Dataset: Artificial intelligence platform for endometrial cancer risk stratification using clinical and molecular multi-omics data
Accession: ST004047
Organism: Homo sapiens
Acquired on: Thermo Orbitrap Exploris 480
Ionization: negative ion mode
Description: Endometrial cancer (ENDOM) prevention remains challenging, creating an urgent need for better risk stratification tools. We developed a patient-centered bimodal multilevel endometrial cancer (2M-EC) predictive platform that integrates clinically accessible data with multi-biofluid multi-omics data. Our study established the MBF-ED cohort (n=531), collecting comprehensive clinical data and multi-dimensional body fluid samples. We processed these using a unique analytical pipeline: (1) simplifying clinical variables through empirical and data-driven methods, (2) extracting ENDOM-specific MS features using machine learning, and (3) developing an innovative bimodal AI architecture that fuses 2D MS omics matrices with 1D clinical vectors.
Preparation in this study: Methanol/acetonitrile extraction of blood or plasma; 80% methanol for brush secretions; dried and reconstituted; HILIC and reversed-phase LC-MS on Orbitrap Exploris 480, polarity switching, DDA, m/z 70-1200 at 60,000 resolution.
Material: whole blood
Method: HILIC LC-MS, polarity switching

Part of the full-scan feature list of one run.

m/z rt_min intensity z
340.257 2.94 2.2e6 -
477.322 2.94 2.1e6 1
409.296 2.94 1.9e6 -
87.973 2.94 1.7e6 -
417.301 2.94 1.6e6 -
331.130 2.94 1.5e6 -
467.338 2.94 1.5e6 1
367.286 2.94 1.4e6 -
222.114 2.94 1.2e6 -
375.327 2.94 1.0e6 -
223.049 2.94 1.0e6 -
403.285 2.94 9.2e5 -
420.320 2.94 8.9e5 -
404.136 2.94 8.9e5 -
236.079 2.94 8.8e5 -
80.917 2.94 8.6e5 -
523.364 2.94 7.7e5 -
437.131 2.94 7.6e5 -
250.094 2.94 7.5e5 -
158.061 2.94 7.1e5 -
378.273 2.94 6.8e5 -
944.512 2.94 6.7e5 -
579.426 2.94 6.7e5 -
327.254 2.94 6.7e5 -
253.144 2.94 6.7e5 -
449.400 2.94 6.2e5 -
499.380 2.94 6.1e5 -
943.513 2.94 6.1e5 -
603.427 2.94 6.0e5 -
562.419 2.94 5.8e5 -
426.330 2.94 5.7e5 -
126.905 2.94 5.7e5 -
343.995 2.94 5.6e5 -
837.506 2.94 5.5e5 -
355.285 2.94 5.5e5 -
427.358 2.94 5.5e5 -
413.327 2.94 5.3e5 -
229.145 2.94 5.3e5 -
236.093 2.95 1.8e6 -
293.176 2.95 1.6e6 -
